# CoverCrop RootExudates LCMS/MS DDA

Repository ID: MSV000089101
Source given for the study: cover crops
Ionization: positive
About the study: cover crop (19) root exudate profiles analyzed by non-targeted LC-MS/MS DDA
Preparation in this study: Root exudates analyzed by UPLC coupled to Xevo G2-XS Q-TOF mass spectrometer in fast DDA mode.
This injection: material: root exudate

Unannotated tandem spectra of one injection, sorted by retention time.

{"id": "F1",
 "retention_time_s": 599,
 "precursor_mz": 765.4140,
 "m_z": [90.9775, 295.1294, 352.1872, 374.0608, 388.2073, 401.2048, 422.0124, 446.9544, 460.2279, 512.2505, 515.1504, 583.6957, 598.2885, 613.9443, 662.8311, 724.3757, 725.4327, 727.3452, 736.8721, 742.4175, 748.4326, 756.4424],
 "RelativeIntensity": [29, 36, 48, 34, 33, 33, 34, 36, 33, 29, 31, 52, 46, 79, 52, 31, 100, 34, 41, 33, 49, 39]}

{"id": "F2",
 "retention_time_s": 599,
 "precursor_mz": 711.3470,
 "m_z": [307.1534, 355.2452, 363.8046, 395.2697, 401.2445, 425.2232, 452.2566, 467.0395, 493.8455, 527.5364, 592.9664, 599.1440, 615.3586, 625.3746, 628.9849, 631.2853, 648.2498, 655.1661, 665.2932, 671.3060, 693.3676, 711.3550],
 "RelativeIntensity": [7, 5, 6, 9, 5, 5, 5, 6, 6, 6, 6, 6, 5, 5, 5, 5, 5, 8, 6, 5, 5, 100]}

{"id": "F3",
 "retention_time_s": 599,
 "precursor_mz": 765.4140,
 "m_z": [105.0732, 371.1552, 398.1773, 425.6878, 464.6970, 475.2474, 481.2578, 529.1489, 561.2733, 606.9097, 684.9144, 705.4769, 725.4653, 726.2925, 749.2115, 765.4230],
 "RelativeIntensity": [9, 5, 5, 6, 7, 6, 4, 6, 4, 5, 5, 7, 5, 5, 6, 100]}

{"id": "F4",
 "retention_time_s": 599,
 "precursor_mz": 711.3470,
 "m_z": [112.1115, 188.1213, 189.0839, 217.1130, 296.1100, 351.0825, 365.1699, 369.3733, 419.1310, 475.1946, 565.2240, 581.1072, 581.1550, 621.6079, 629.8906, 643.1531, 655.3278, 657.4638, 658.8599, 671.3577, 676.3874, 711.3547],
 "RelativeIntensity": [5, 5, 6, 7, 5, 7, 10, 5, 6, 6, 5, 5, 5, 5, 5, 5, 5, 6, 5, 5, 5, 100]}

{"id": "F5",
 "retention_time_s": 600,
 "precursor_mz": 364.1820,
 "m_z": [123.1177, 124.9555, 165.0523, 181.0154, 188.0751, 191.1435, 195.1184, 206.0159, 223.0804, 223.1042, 231.1338, 238.1456, 267.1746, 275.2032, 276.2010, 283.0102, 291.2157, 300.1860, 303.1951, 304.2059, 305.2509, 323.2077],
 "RelativeIntensity": [14, 5, 8, 5, 7, 9, 5, 4, 5, 4, 5, 7, 6, 20, 7, 4, 7, 8, 100, 28, 4, 5]}

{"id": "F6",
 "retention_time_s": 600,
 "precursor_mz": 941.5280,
 "m_z": [59.0466, 154.0599, 254.1382, 392.3593, 494.3297, 560.1988, 569.1662, 578.0848, 620.7997, 629.3856, 669.8295, 691.8729, 698.8682, 740.3135, 740.5609, 778.3074, 782.1093, 844.9562, 863.8514, 928.1599, 935.9797, 941.5390],
 "RelativeIntensity": [4, 4, 4, 5, 4, 7, 4, 4, 3, 4, 3, 3, 6, 4, 3, 4, 4, 4, 7, 3, 4, 100]}

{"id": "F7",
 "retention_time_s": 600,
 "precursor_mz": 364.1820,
 "m_z": [123.1180, 165.0519, 179.0761, 197.0969, 211.0953, 223.1202, 235.1282, 237.1219, 275.2013, 275.2126, 278.2580, 299.1901, 303.1959, 303.2179, 304.1922, 304.2116, 317.2142, 323.1267, 323.1571, 337.0055, 347.1747, 364.1776],
 "RelativeIntensity": [18, 16, 6, 7, 6, 13, 8, 8, 11, 30, 15, 11, 100, 19, 13, 8, 6, 7, 9, 6, 7, 11]}

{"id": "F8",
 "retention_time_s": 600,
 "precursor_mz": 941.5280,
 "m_z": [557.9530, 584.0186, 587.2151, 599.9935, 607.4088, 620.2568, 625.1990, 626.4022, 636.3465, 682.0235, 698.3583, 707.3541, 767.3976, 788.0364, 806.6940, 860.0898, 895.3359, 896.4077, 897.2167, 901.1503, 902.1035, 941.5251],
 "RelativeIntensity": [1, 1, 1, 1, 1, 2, 1, 1, 1, 1, 1, 1, 1, 1, 2, 1, 1, 1, 1, 2, 1, 100]}

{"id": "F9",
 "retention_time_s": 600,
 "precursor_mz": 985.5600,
 "m_z": [371.1497, 422.9307, 481.5884, 488.2262, 614.7308, 650.6069, 727.1115, 731.3862, 737.8976, 783.4295, 820.9413, 822.3318, 846.5527, 865.9443, 875.1267, 885.4659, 886.8424, 897.3381, 924.4804, 927.9773, 928.4765, 985.5651],
 "RelativeIntensity": [4, 4, 4, 4, 4, 6, 3, 4, 4, 4, 3, 5, 5, 4, 5, 5, 3, 4, 4, 4, 4, 100]}

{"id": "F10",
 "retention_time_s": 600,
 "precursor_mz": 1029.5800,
 "m_z": [150.1984, 356.1361, 686.3293, 697.3038, 698.0319, 777.1755, 782.8272, 834.0782, 857.2859, 901.1879, 904.8967, 915.0723, 919.4212, 937.0060, 947.9507, 955.0510, 989.3168, 989.4999, 998.3222, 1012.2661, 1012.8693, 1029.5811],
 "RelativeIntensity": [3, 4, 4, 4, 4, 6, 6, 5, 4, 4, 3, 5, 3, 3, 3, 7, 4, 4, 4, 3, 6, 100]}

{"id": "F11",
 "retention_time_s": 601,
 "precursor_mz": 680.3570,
 "m_z": [155.0636, 198.1304, 274.1223, 277.1069, 293.1390, 330.2334, 354.2045, 359.2561, 366.2042, 383.2233, 383.2347, 391.2656, 449.2040, 505.2604, 518.2898, 583.7407, 592.3142, 635.0447, 639.3449, 640.2856, 662.2728, 674.7917],
 "RelativeIntensity": [42, 50, 38, 42, 40, 48, 38, 52, 44, 71, 48, 38, 42, 38, 40, 40, 48, 100, 54, 52, 42, 40]}

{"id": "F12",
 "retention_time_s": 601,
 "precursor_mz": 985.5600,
 "m_z": [395.2107, 451.7785, 552.3359, 555.3224, 559.4103, 570.2433, 587.3945, 617.2439, 689.3259, 689.9603, 690.6284, 700.3860, 764.7059, 783.2368, 787.5317, 794.8726, 854.6929, 940.4382, 952.0021, 974.6658, 974.8660, 985.5612],
 "RelativeIntensity": [3, 3, 5, 6, 4, 4, 3, 3, 7, 8, 4, 5, 3, 4, 4, 8, 5, 4, 4, 4, 4, 100]}

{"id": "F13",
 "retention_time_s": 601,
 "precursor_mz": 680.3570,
 "m_z": [109.0948, 133.0853, 169.0269, 218.0536, 295.9123, 328.2071, 343.1010, 348.2578, 359.0856, 395.1713, 409.8633, 423.2027, 461.7004, 465.2454, 504.7304, 555.0987, 581.0103, 588.8644, 593.1579, 599.1344, 624.6428, 635.2030],
 "RelativeIntensity": [56, 89, 67, 58, 61, 56, 56, 94, 69, 50, 50, 50, 56, 75, 50, 56, 53, 56, 83, 56, 100, 64]}

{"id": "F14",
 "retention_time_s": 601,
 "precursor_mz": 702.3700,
 "m_z": [105.0677, 177.1042, 233.1402, 238.1202, 239.1044, 263.1551, 333.2519, 355.1296, 371.1665, 387.1443, 433.2353, 471.1353, 515.1901, 553.3599, 625.3495, 661.3527, 662.3464, 662.3794, 666.9748, 685.5227, 690.3993, 702.3658],
 "RelativeIntensity": [9, 10, 16, 9, 11, 9, 11, 27, 27, 18, 10, 16, 10, 10, 15, 16, 27, 15, 9, 16, 10, 100]}

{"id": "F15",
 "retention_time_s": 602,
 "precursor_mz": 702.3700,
 "m_z": [133.0848, 155.0950, 175.0266, 175.1439, 227.1982, 228.1934, 252.8994, 355.1283, 370.1827, 381.2609, 412.2998, 449.2706, 467.2844, 481.0215, 504.1465, 558.3234, 577.0327, 589.8165, 620.2442, 627.3349, 629.1804, 661.1707],
 "RelativeIntensity": [50, 35, 35, 49, 100, 36, 36, 53, 91, 35, 39, 34, 41, 45, 35, 50, 31, 61, 32, 35, 31, 73]}

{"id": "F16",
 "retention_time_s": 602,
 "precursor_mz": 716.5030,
 "m_z": [101.0608, 117.0957, 217.1414, 234.1880, 247.1506, 275.1872, 317.2156, 370.1929, 418.1607, 451.9272, 474.2843, 489.1430, 520.8134, 523.3540, 545.2927, 545.8184, 597.2014, 636.0149, 659.4224, 675.2980, 676.3232, 677.2396],
 "RelativeIntensity": [100, 8, 9, 7, 6, 9, 8, 7, 6, 8, 6, 6, 7, 6, 6, 7, 6, 10, 8, 6, 7, 7]}

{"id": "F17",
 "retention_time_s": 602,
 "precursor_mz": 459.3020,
 "m_z": [106.0697, 125.0979, 147.0421, 149.0571, 180.9774, 212.0407, 239.1353, 247.1341, 265.1161, 286.1485, 291.1683, 291.1832, 301.1844, 337.1160, 356.8995, 381.2547, 414.3385, 418.3091, 419.1333, 419.2522, 442.2889, 459.2961],
 "RelativeIntensity": [24, 19, 18, 14, 15, 15, 15, 19, 15, 15, 15, 15, 15, 15, 25, 25, 18, 22, 18, 39, 46, 100]}

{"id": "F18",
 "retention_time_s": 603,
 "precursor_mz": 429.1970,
 "m_z": [95.0900, 107.0415, 179.1120, 203.0704, 225.1682, 229.1608, 235.1409, 237.1116, 240.1346, 257.1979, 260.9294, 285.1779, 285.1893, 285.2018, 287.1875, 306.1857, 333.2477, 347.2620, 371.1548, 388.2824, 389.2081, 412.2599],
 "RelativeIntensity": [38, 25, 32, 31, 31, 26, 28, 42, 30, 28, 24, 31, 29, 32, 24, 26, 36, 30, 39, 55, 100, 46]}

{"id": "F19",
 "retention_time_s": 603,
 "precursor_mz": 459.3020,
 "m_z": [130.0388, 143.1166, 155.1087, 159.0753, 159.1172, 177.1261, 215.1719, 223.1226, 275.1351, 279.2427, 280.1773, 347.1483, 349.1923, 361.1759, 368.6737, 381.2514, 394.1580, 395.1659, 419.1929, 419.2267, 442.2803, 443.1070],
 "RelativeIntensity": [39, 31, 36, 34, 31, 33, 28, 40, 36, 50, 30, 40, 30, 30, 33, 45, 40, 42, 70, 100, 30, 42]}

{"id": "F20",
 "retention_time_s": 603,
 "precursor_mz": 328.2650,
 "m_z": [78.9836, 91.0547, 91.0654, 120.0897, 122.0591, 128.0667, 136.1325, 147.0316, 199.0602, 199.0712, 206.0857, 209.1335, 211.8273, 225.1310, 226.1546, 227.1784, 229.2033, 231.0529, 257.2243, 273.0898, 296.1416, 297.1531],
 "RelativeIntensity": [49, 49, 98, 69, 49, 49, 92, 82, 53, 53, 100, 55, 71, 49, 67, 53, 80, 49, 80, 51, 53, 55]}

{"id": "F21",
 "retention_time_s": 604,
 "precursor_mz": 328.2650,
 "m_z": [62.9910, 117.9544, 125.0432, 133.0334, 135.1126, 145.1016, 175.0686, 175.1502, 182.8628, 185.1438, 198.0957, 205.0910, 239.2066, 242.1760, 247.0686, 255.1815, 280.1933, 292.1765, 299.2643, 300.1632, 311.1835, 328.2646],
 "RelativeIntensity": [25, 36, 24, 25, 24, 26, 29, 24, 28, 52, 45, 30, 34, 31, 25, 26, 22, 34, 23, 22, 27, 100]}

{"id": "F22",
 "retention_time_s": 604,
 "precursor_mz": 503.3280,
 "m_z": [108.0865, 222.1232, 259.1106, 301.1808, 306.0447, 319.2253, 377.1733, 380.1164, 409.2372, 410.1069, 421.1342, 422.1313, 422.1549, 427.2918, 443.3654, 458.7530, 462.3123, 463.1535, 463.1639, 463.2832, 463.3011, 503.3321],
 "RelativeIntensity": [19, 25, 13, 18, 13, 15, 13, 15, 19, 13, 20, 36, 21, 13, 13, 13, 42, 26, 14, 34, 21, 100]}

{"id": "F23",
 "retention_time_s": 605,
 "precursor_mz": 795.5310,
 "m_z": [118.0541, 355.2224, 367.1711, 423.0231, 426.1513, 484.2684, 515.1042, 536.9169, 542.0024, 584.9623, 593.4578, 605.8701, 617.9064, 681.3397, 683.8291, 706.1457, 714.3007, 714.3295, 717.1397, 736.3375, 743.3759, 764.3115],
 "RelativeIntensity": [55, 39, 71, 35, 35, 100, 39, 80, 37, 37, 49, 45, 43, 39, 59, 67, 37, 88, 41, 41, 41, 37]}

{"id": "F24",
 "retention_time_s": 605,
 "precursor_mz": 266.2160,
 "m_z": [98.9645, 98.9828, 98.9956, 105.0706, 109.1025, 112.0796, 151.0155, 157.1050, 164.0670, 179.0952, 182.1655, 195.1178, 199.1518, 210.1906, 222.0908, 223.1333, 224.1042, 225.0845, 233.1381, 237.1506, 251.1444, 252.1625],
 "RelativeIntensity": [24, 100, 64, 28, 78, 23, 21, 31, 25, 38, 21, 22, 24, 31, 32, 32, 31, 38, 22, 37, 22, 38]}

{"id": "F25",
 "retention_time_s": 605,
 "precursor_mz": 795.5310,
 "m_z": [97.0988, 107.0648, 384.7557, 453.1831, 549.7572, 579.2838, 594.1487, 599.4055, 603.3649, 613.2804, 693.5093, 713.3034, 713.3210, 714.3176, 714.9761, 715.0983, 715.3262, 754.1584, 755.2935, 767.2428, 775.6587, 795.5397],
 "RelativeIntensity": [1, 1, 1, 1, 1, 1, 1, 1, 1, 1, 1, 1, 1, 2, 1, 1, 2, 1, 1, 1, 2, 100]}

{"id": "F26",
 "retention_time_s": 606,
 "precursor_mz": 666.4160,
 "m_z": [99.0424, 120.0791, 139.0775, 184.0747, 184.0830, 191.0657, 215.0829, 245.1743, 270.1833, 292.1654, 303.1271, 327.8477, 350.1776, 371.1672, 437.2006, 620.3944, 621.3481, 624.3914, 626.2997, 627.1562, 636.8918, 663.2609],
 "RelativeIntensity": [4, 3, 6, 100, 26, 3, 4, 4, 3, 3, 3, 8, 3, 7, 3, 3, 7, 5, 3, 3, 3, 6]}

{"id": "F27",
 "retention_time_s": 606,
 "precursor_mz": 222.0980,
 "m_z": [81.0694, 82.9832, 94.9427, 129.0612, 131.0941, 134.9938, 136.1056, 138.0503, 139.9281, 141.0636, 179.0857, 182.0958, 190.0772, 193.0961, 194.0781, 205.1052, 206.0975, 206.1075, 207.1054, 208.0374, 208.1052, 208.1129],
 "RelativeIntensity": [20, 20, 30, 20, 20, 23, 28, 22, 20, 21, 85, 29, 23, 23, 33, 22, 20, 60, 100, 25, 29, 21]}

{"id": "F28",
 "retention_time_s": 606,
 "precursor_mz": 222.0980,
 "m_z": [55.9474, 67.0539, 90.0461, 90.9701, 99.9452, 105.0761, 131.0174, 137.9711, 165.0682, 166.0689, 167.0924, 176.0707, 178.0699, 179.0976, 180.0891, 180.1506, 191.0776, 194.0750, 207.1070, 207.1214, 208.1154, 222.1014],
 "RelativeIntensity": [35, 33, 65, 32, 68, 71, 41, 48, 59, 55, 39, 35, 38, 33, 35, 33, 100, 90, 55, 39, 64, 45]}

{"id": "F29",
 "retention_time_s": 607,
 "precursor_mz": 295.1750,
 "m_z": [80.9755, 93.0722, 98.9796, 98.9863, 121.1043, 125.0329, 127.0186, 144.0195, 165.0923, 186.0900, 199.0261, 211.0660, 211.1325, 224.0679, 225.1934, 237.0721, 238.1638, 240.1467, 253.1051, 267.1319, 277.2630, 278.1915],
 "RelativeIntensity": [17, 16, 43, 100, 23, 10, 28, 12, 13, 8, 11, 7, 7, 14, 11, 8, 18, 9, 14, 14, 8, 16]}

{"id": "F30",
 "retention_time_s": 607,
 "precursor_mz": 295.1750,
 "m_z": [91.0519, 98.9854, 98.9909, 105.0708, 110.0390, 127.0085, 151.0867, 159.0729, 167.0513, 167.9957, 192.0883, 199.0313, 201.0484, 209.0369, 214.1570, 233.1364, 239.1009, 255.2470, 277.1909, 278.1850, 278.1932, 281.1876],
 "RelativeIntensity": [38, 90, 61, 57, 40, 42, 32, 30, 89, 58, 60, 31, 51, 33, 38, 54, 51, 35, 28, 100, 36, 28]}

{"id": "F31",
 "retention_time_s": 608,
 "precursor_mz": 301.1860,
 "m_z": [93.0711, 95.0867, 95.0926, 105.0732, 109.0978, 109.1050, 110.1048, 115.0569, 117.0699, 129.0696, 131.0861, 133.1014, 143.0866, 147.1156, 159.1185, 171.1190, 173.1319, 183.1215, 185.1344, 213.1737, 243.0373, 263.9877],
 "RelativeIntensity": [3, 4, 3, 18, 3, 8, 6, 5, 11, 3, 44, 100, 11, 14, 12, 3, 23, 4, 5, 3, 3, 3]}

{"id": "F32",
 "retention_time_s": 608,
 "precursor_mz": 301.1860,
 "m_z": [91.0592, 95.0873, 105.0687, 105.0766, 109.1036, 109.1110, 117.0656, 117.0732, 131.0867, 132.0933, 133.1016, 134.1067, 143.0826, 147.1133, 147.1223, 159.1182, 173.1337, 173.1423, 185.1378, 199.1491, 211.1535, 213.1721],
 "RelativeIntensity": [4, 4, 4, 5, 10, 6, 4, 6, 31, 4, 100, 7, 4, 4, 3, 10, 26, 5, 5, 4, 3, 4]}

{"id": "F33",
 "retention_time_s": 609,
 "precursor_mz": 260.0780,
 "m_z": [83.0788, 97.1115, 109.0732, 115.9579, 119.0912, 139.0115, 150.9721, 163.0756, 167.1161, 178.0412, 193.1021, 200.1450, 201.0462, 205.0999, 207.1253, 217.0857, 217.0988, 218.0249, 231.1081, 245.0909, 245.1205, 246.1068],
 "RelativeIntensity": [29, 21, 20, 22, 22, 53, 48, 20, 20, 21, 21, 26, 21, 22, 34, 64, 73, 22, 45, 100, 21, 21]}

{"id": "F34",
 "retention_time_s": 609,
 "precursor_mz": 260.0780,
 "m_z": [121.1025, 128.9977, 131.0902, 135.0751, 136.9307, 157.0338, 182.1128, 191.0836, 199.0309, 217.0904, 218.1275, 219.0714, 231.1155, 232.0866, 242.0911, 244.0580, 245.0840, 245.0996, 245.1137, 245.1278, 246.1056, 246.1455],
 "RelativeIntensity": [38, 23, 62, 34, 42, 33, 23, 24, 25, 84, 82, 31, 100, 32, 22, 24, 23, 35, 37, 43, 24, 36]}

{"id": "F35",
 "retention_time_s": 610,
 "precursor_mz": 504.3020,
 "m_z": [133.0887, 137.0384, 151.0371, 221.0191, 253.0854, 256.1291, 347.2101, 355.7584, 373.2302, 383.1246, 389.1288, 390.2932, 390.3201, 391.2941, 391.3279, 392.2532, 399.1817, 422.1444, 423.2716, 441.3473, 464.3185, 465.2747],
 "RelativeIntensity": [11, 12, 17, 10, 10, 10, 14, 20, 11, 17, 14, 100, 37, 50, 19, 11, 12, 12, 13, 26, 14, 15]}

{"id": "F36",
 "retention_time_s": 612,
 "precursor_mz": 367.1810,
 "m_z": [95.0843, 136.1130, 136.1202, 143.1602, 171.0782, 173.1292, 179.0645, 185.1281, 242.2200, 247.1721, 263.2088, 289.1927, 290.1423, 290.2025, 303.2155, 321.1781, 326.2490, 327.0738, 327.1871, 327.1974, 327.2303, 350.1141],
 "RelativeIntensity": [6, 7, 7, 6, 7, 6, 6, 7, 13, 6, 15, 10, 8, 8, 6, 7, 12, 7, 7, 12, 100, 9]}

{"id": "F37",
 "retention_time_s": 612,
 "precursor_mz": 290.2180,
 "m_z": [95.0831, 107.0975, 109.1025, 113.1027, 119.9349, 128.1139, 129.0215, 165.1147, 166.9937, 175.1487, 180.1442, 197.0233, 199.1489, 217.2010, 233.1223, 233.1308, 235.1144, 243.1946, 247.1372, 248.0671, 249.1300, 273.9375],
 "RelativeIntensity": [54, 79, 86, 39, 52, 49, 41, 39, 43, 62, 49, 41, 47, 62, 69, 100, 52, 41, 54, 45, 47, 64]}

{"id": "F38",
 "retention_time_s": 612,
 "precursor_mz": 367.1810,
 "m_z": [105.0661, 109.0332, 126.1003, 157.1054, 175.0386, 179.1110, 203.0539, 218.0560, 235.1328, 257.1414, 265.1137, 277.1414, 281.1753, 292.1804, 307.1519, 307.2129, 308.2165, 309.2352, 326.2731, 327.1746, 327.2298, 349.2631],
 "RelativeIntensity": [6, 7, 6, 6, 8, 6, 6, 6, 9, 5, 6, 6, 6, 10, 9, 5, 7, 7, 8, 10, 100, 6]}

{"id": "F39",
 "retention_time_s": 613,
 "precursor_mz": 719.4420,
 "m_z": [115.0828, 135.0795, 322.3020, 359.2079, 361.2310, 371.1626, 414.7150, 420.7581, 420.7917, 446.1795, 453.0362, 458.2269, 483.1987, 533.2811, 565.2918, 577.1826, 588.0167, 651.2292, 654.8440, 661.2947, 673.1094, 719.4517],
 "RelativeIntensity": [10, 7, 10, 6, 13, 7, 8, 6, 6, 8, 8, 7, 13, 9, 9, 7, 8, 7, 8, 9, 13, 100]}

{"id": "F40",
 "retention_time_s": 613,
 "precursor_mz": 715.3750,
 "m_z": [137.1360, 189.1127, 217.1426, 244.8294, 277.1815, 392.2899, 399.1543, 406.2047, 437.2172, 445.9075, 472.2157, 473.2223, 508.3642, 557.2262, 560.2939, 567.0879, 585.1754, 596.9011, 639.3157, 643.2803, 648.2283, 674.3802],
 "RelativeIntensity": [27, 27, 66, 32, 32, 34, 26, 35, 28, 26, 28, 36, 35, 32, 39, 42, 27, 34, 34, 26, 100, 24]}

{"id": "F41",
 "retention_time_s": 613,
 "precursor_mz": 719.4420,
 "m_z": [203.1672, 223.8822, 224.8935, 241.1161, 251.1309, 257.1868, 321.2587, 333.1546, 351.1677, 393.2152, 416.9581, 430.1428, 481.3177, 544.1157, 556.9526, 566.3448, 607.3668, 638.2964, 661.0698, 674.4323, 703.7441, 719.4526],
 "RelativeIntensity": [3, 4, 3, 4, 3, 3, 6, 6, 3, 5, 3, 7, 4, 3, 10, 3, 3, 5, 4, 4, 4, 100]}

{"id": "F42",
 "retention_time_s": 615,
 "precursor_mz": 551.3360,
 "m_z": [157.1029, 186.1185, 190.1349, 210.9546, 279.1778, 295.1703, 302.1518, 354.7217, 360.0819, 367.2255, 371.2757, 384.9650, 411.1700, 413.0915, 432.0150, 465.2215, 467.1990, 469.0845, 493.2810, 511.3097, 533.2566, 533.3000],
 "RelativeIntensity": [25, 28, 23, 22, 30, 33, 38, 100, 38, 32, 23, 33, 73, 23, 30, 22, 23, 22, 26, 58, 60, 23]}

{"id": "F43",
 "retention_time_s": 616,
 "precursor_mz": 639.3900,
 "m_z": [81.0658, 177.0053, 268.1426, 326.1030, 334.2442, 349.1774, 373.1726, 374.1638, 389.3267, 393.2148, 415.1684, 423.8262, 424.9787, 455.2960, 479.2576, 517.1779, 517.7769, 540.2809, 594.1210, 605.4006, 621.4018, 622.4690],
 "RelativeIntensity": [69, 98, 69, 51, 100, 39, 49, 57, 41, 41, 45, 41, 43, 41, 43, 41, 71, 43, 45, 45, 43, 41]}

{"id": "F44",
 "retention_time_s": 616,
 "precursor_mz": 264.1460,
 "m_z": [111.9881, 121.1013, 136.9353, 141.0745, 179.0873, 206.1011, 208.1087, 209.1474, 216.0931, 217.1044, 221.1187, 221.1442, 222.1221, 222.1420, 223.9744, 235.0694, 235.1472, 248.1550, 249.1304, 249.1582, 251.9965, 264.1448],
 "RelativeIntensity": [11, 15, 14, 10, 17, 10, 18, 18, 16, 10, 100, 16, 24, 26, 25, 24, 39, 14, 14, 28, 18, 33]}

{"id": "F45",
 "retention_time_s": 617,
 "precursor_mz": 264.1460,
 "m_z": [79.0573, 119.0555, 149.0231, 166.1662, 179.0809, 179.0878, 182.0675, 183.0297, 190.9933, 191.0069, 193.0940, 208.0745, 220.1307, 221.0934, 221.1220, 222.1320, 234.1326, 235.1391, 248.0748, 248.1432, 250.0698, 250.1590],
 "RelativeIntensity": [6, 12, 12, 8, 7, 6, 9, 8, 8, 9, 10, 7, 7, 6, 100, 33, 21, 6, 10, 8, 10, 7]}

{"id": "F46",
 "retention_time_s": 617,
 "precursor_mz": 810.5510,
 "m_z": [177.1096, 219.1276, 231.0429, 247.2090, 309.1868, 323.2013, 371.1576, 372.1785, 434.8488, 443.1206, 550.5366, 624.9225, 640.9995, 671.3304, 718.5940, 722.4473, 728.2610, 729.3370, 751.0941, 793.5182, 810.5537],
 "RelativeIntensity": [90, 100, 43, 50, 45, 79, 48, 48, 43, 45, 60, 50, 50, 43, 43, 50, 43, 60, 48, 48, 48]}

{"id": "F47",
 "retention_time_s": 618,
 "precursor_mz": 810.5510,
 "m_z": [135.0851, 177.1119, 189.1297, 209.1145, 221.1406, 236.1410, 259.0067, 265.1552, 265.1667, 299.1768, 301.1701, 449.2397, 543.2574, 659.2919, 665.0948, 669.7086, 669.7861, 681.2091, 705.4714, 794.5133, 797.4623, 810.5511],
 "RelativeIntensity": [19, 49, 19, 20, 23, 18, 32, 21, 30, 18, 24, 74, 29, 38, 22, 46, 22, 19, 35, 34, 25, 100]}

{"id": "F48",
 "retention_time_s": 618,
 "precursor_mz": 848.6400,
 "m_z": [117.0828, 117.0919, 118.1008, 175.1382, 176.1320, 249.1106, 258.8246, 355.1536, 418.0995, 523.4030, 524.3872, 605.0544, 715.2222, 734.2356, 742.9504, 766.9830, 768.3842, 779.3055, 791.4528, 804.4760, 831.6262, 848.6384],
 "RelativeIntensity": [50, 61, 78, 47, 33, 32, 28, 42, 29, 44, 32, 33, 47, 28, 33, 36, 36, 29, 35, 33, 33, 100]}

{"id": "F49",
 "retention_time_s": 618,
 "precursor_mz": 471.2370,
 "m_z": [139.0758, 143.0696, 161.0245, 239.1223, 262.2579, 264.0637, 272.1543, 273.1678, 302.1738, 315.1619, 335.1648, 349.1726, 350.1842, 371.1645, 386.1158, 387.1557, 389.3180, 390.1907, 390.2086, 431.3185, 454.3005, 471.2365],
 "RelativeIntensity": [5, 5, 5, 4, 5, 8, 7, 4, 6, 7, 4, 100, 6, 10, 5, 8, 5, 8, 13, 5, 5, 9]}

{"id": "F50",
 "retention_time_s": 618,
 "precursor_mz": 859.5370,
 "m_z": [229.0656, 356.2293, 398.1113, 492.3878, 582.3782, 607.1934, 622.6172, 634.7692, 649.3250, 665.4175, 683.4229, 737.9478, 739.1971, 752.5667, 797.4687, 798.7980, 846.1966, 851.4033, 859.5450],
 "RelativeIntensity": [4, 4, 3, 3, 3, 3, 5, 3, 3, 3, 3, 5, 3, 3, 3, 3, 5, 3, 100]}

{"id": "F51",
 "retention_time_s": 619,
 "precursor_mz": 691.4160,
 "m_z": [121.0279, 184.0696, 227.1525, 249.1874, 283.1941, 316.1647, 335.2143, 343.1433, 343.1757, 364.1357, 413.2448, 435.2985, 458.2453, 520.1204, 575.2622, 609.9926, 630.8042, 646.7181, 647.2529, 650.9457, 687.1108, 691.4213],
 "RelativeIntensity": [5, 5, 5, 5, 5, 5, 5, 12, 5, 6, 5, 7, 7, 5, 5, 5, 6, 5, 7, 7, 6, 100]}

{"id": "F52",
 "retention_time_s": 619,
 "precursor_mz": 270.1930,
 "m_z": [111.0465, 133.0978, 143.0825, 144.0917, 156.0792, 159.1239, 162.1434, 163.0782, 163.1388, 170.1019, 173.1290, 185.1231, 199.1361, 200.1456, 225.0603, 226.1533, 227.0725, 227.0813, 230.1469, 241.0948, 241.1410, 268.1967],
 "RelativeIntensity": [38, 29, 58, 36, 41, 38, 33, 29, 29, 75, 57, 52, 62, 29, 38, 33, 46, 38, 32, 100, 33, 30]}

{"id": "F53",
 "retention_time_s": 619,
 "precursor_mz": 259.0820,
 "m_z": [112.9952, 129.0660, 130.0737, 136.9344, 147.1167, 153.0539, 160.0351, 172.0762, 177.0444, 190.1248, 215.0900, 216.0867, 216.0983, 217.1031, 223.1260, 229.1077, 230.1124, 243.0779, 243.0960, 244.0893, 245.0921, 245.1259],
 "RelativeIntensity": [14, 14, 15, 30, 30, 15, 16, 16, 15, 22, 61, 32, 100, 25, 35, 24, 18, 24, 35, 55, 17, 32]}

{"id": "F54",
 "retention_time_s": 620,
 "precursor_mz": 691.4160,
 "m_z": [140.0644, 182.0888, 229.1452, 266.0361, 276.9292, 308.8623, 389.9785, 393.8257, 396.1413, 413.2545, 435.1527, 501.3149, 522.9217, 551.4907, 565.3265, 587.6327, 599.2969, 632.4108, 635.8066, 645.4402, 647.3775, 675.3911],
 "RelativeIntensity": [37, 47, 39, 49, 41, 39, 49, 37, 47, 55, 100, 57, 37, 39, 55, 39, 37, 76, 74, 63, 39, 47]}

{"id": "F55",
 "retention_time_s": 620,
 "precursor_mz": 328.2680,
 "m_z": [81.0770, 118.0367, 119.0179, 129.0428, 129.0743, 143.0907, 160.1127, 171.0828, 175.0619, 189.0752, 212.1140, 228.8691, 229.1125, 234.0382, 269.1212, 269.1424, 285.1131, 286.1041, 292.8299, 301.1668, 311.1578, 314.1824],
 "RelativeIntensity": [38, 30, 31, 35, 59, 34, 29, 42, 44, 30, 34, 29, 64, 32, 100, 35, 30, 32, 90, 40, 48, 42]}

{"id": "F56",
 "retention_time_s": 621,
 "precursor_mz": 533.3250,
 "m_z": [83.0859, 89.0601, 144.0735, 207.0657, 216.9977, 228.0001, 249.0710, 249.0953, 281.1451, 305.0643, 315.1965, 363.2835, 377.7858, 409.1834, 411.8146, 445.1675, 456.1684, 489.3441, 490.2942, 493.2376, 510.2981, 517.3237],
 "RelativeIntensity": [30, 29, 30, 38, 36, 30, 38, 65, 48, 38, 46, 33, 29, 32, 28, 33, 35, 45, 28, 36, 100, 39]}

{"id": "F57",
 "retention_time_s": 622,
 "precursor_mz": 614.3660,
 "m_z": [119.1116, 135.0818, 139.9147, 217.0839, 284.2645, 290.9461, 299.0210, 309.1890, 367.1633, 371.1727, 373.1520, 373.2588, 375.2218, 375.9772, 391.0100, 413.1837, 414.3407, 548.3710, 566.3923, 576.3507, 579.3701, 582.2945],
 "RelativeIntensity": [50, 85, 55, 63, 53, 58, 70, 90, 53, 63, 90, 100, 60, 50, 98, 80, 50, 70, 50, 53, 58, 50]}

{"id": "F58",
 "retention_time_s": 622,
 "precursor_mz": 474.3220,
 "m_z": [97.1043, 107.0852, 133.0717, 209.1239, 225.1637, 236.1389, 273.1396, 275.1766, 285.1697, 315.0795, 315.2022, 317.1667, 332.3264, 340.1460, 347.1523, 347.1897, 348.2328, 391.1625, 433.2644, 435.2613, 447.2649, 474.3185],
 "RelativeIntensity": [60, 37, 84, 37, 35, 37, 35, 58, 60, 35, 37, 37, 39, 63, 63, 37, 40, 37, 46, 40, 47, 100]}

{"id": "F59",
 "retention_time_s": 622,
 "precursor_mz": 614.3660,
 "m_z": [132.1031, 139.0336, 140.0651, 189.1253, 244.1681, 246.1550, 282.9775, 310.3651, 311.1634, 352.1922, 372.1659, 385.2067, 398.2487, 438.3446, 486.3058, 498.1743, 554.1990, 555.3554, 565.2922, 569.0339, 574.3849, 594.3719],
 "RelativeIntensity": [53, 43, 81, 43, 43, 45, 85, 53, 60, 60, 43, 51, 45, 45, 47, 51, 45, 45, 100, 57, 43, 49]}

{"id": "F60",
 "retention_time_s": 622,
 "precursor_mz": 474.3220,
 "m_z": [89.0616, 155.0681, 236.0906, 261.2053, 263.0604, 273.9761, 275.1666, 276.1852, 291.1375, 301.0967, 337.0486, 360.9511, 389.1090, 392.2273, 400.2630, 427.2629, 433.2845, 434.2569, 434.2728, 453.1245, 457.3258, 474.3267],
 "RelativeIntensity": [23, 25, 25, 34, 23, 23, 55, 29, 23, 42, 23, 25, 92, 32, 29, 23, 31, 26, 26, 42, 23, 100]}

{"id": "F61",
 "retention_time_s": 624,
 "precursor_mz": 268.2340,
 "m_z": [69.0683, 81.0717, 88.0764, 93.0754, 98.9880, 98.9916, 102.0911, 102.0970, 109.1027, 114.0647, 130.1196, 140.0054, 145.1447, 168.1749, 169.1320, 186.1878, 187.1885, 225.0772, 225.1150, 226.0738, 239.1674, 253.1958],
 "RelativeIntensity": [1, 1, 11, 2, 1, 2, 5, 2, 2, 1, 2, 2, 3, 2, 2, 100, 3, 2, 3, 3, 2, 2]}

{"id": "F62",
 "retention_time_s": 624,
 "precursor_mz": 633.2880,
 "m_z": [127.0702, 132.9917, 179.0459, 221.1461, 237.1694, 248.1992, 294.0815, 381.3887, 404.7787, 422.7506, 423.1842, 425.0702, 433.1064, 458.2641, 465.6792, 491.8686, 521.3058, 581.3296, 589.0729, 589.5130, 593.0899, 633.2811],
 "RelativeIntensity": [22, 33, 32, 27, 46, 22, 32, 23, 24, 39, 37, 30, 27, 31, 26, 24, 28, 27, 23, 100, 24, 59]}

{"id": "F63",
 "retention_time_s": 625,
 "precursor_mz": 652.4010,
 "m_z": [107.0894, 204.9950, 222.0301, 237.1323, 238.1177, 255.1616, 256.1631, 267.0899, 304.0655, 327.2417, 390.3749, 497.4043, 503.3295, 511.3997, 511.4188, 512.3856, 512.4060, 537.4522, 542.3133, 570.1904, 587.6290, 614.4653],
 "RelativeIntensity": [4, 4, 6, 4, 9, 11, 4, 4, 4, 8, 5, 8, 4, 100, 23, 14, 46, 7, 5, 4, 6, 10]}
